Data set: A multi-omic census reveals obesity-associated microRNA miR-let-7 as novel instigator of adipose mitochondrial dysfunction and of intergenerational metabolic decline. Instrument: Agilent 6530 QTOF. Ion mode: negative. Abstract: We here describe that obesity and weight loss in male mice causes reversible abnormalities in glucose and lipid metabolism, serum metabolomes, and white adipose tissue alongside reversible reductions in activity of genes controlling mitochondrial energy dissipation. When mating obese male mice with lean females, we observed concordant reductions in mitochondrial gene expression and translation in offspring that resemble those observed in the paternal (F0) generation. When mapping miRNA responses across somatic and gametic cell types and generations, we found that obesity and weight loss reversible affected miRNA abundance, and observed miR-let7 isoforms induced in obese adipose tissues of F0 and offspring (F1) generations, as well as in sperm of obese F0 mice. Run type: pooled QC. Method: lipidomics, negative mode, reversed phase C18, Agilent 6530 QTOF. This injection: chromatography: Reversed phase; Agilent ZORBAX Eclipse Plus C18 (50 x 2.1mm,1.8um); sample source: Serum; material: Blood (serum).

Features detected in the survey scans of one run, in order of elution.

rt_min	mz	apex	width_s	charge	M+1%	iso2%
0.17	154.9992	1.5e3	7	-	-	-
0.18	197.0498	1.5e3	8	-	-	-
0.21	221.0139	1.6e3	5	-	-	-
0.24	309.1756	2.4e3	5	-	-	-
0.24	218.9331	1.9e3	14	-	-	-
0.26	155.0036	1.7e3	3	-	-	-
0.30	520.9092	8.6e3	2	-	-	-
0.30	656.8844	6.2e3	2	-	-	-
0.30	792.8618	6.1e3	3	1	12	-
0.30	384.9335	5.2e3	1	-	-	-
0.30	928.8340	3.2e3	3	-	-	-
0.30	233.0302	2.1e3	5	-	-	-
0.30	1033.9917	4.1e5	28	1	23	-
0.45	1036.9968	2.2e3	28	-	-	-
0.46	384.9348	2.4e3	26	-	-	-
0.52	1035.9947	1.6e4	28	-	-	-
0.66	956.9758	3.0e3	27	-	-	-
0.70	957.9709	4.5e3	27	-	-	-
0.71	226.9780	3.4e3	25	-	-	-
0.72	955.9729	1.2e4	27	-	-	-
0.74	1647.9918	5.1e3	25	-	-	-
0.75	158.9751	3.4e4	1	1	17	-
0.75	100.9338	1.4e4	1	1	13	-
0.75	158.9384	7.5e3	1	-	-	-
0.75	130.9445	1.8e3	1	-	-	-
0.75	232.9753	2.7e3	3	-	-	-
0.76	499.1714	1.9e3	6	-	-	-
0.76	421.1528	1.7e3	1	-	-	-
0.77	631.4041	2.4e3	3	1	39	-
0.77	409.2591	2.0e3	3	-	-	-
0.77	265.1492	1.7e3	4	-	-	-
0.77	313.0798	1.6e3	2	-	-	-
0.77	239.1258	1.6e3	1	-	-	-
0.78	157.1232	6.9e3	3	1	13	-
0.78	293.1782	6.1e3	5	-	-	-
0.78	365.2334	3.6e3	3	1	26	-
0.78	895.5592	2.5e3	3	1	53	20
0.78	851.5347	5.5e3	4	1	50	20
0.78	321.2088	4.1e3	4	-	-	-
0.78	291.1616	3.5e3	3	1	21	-
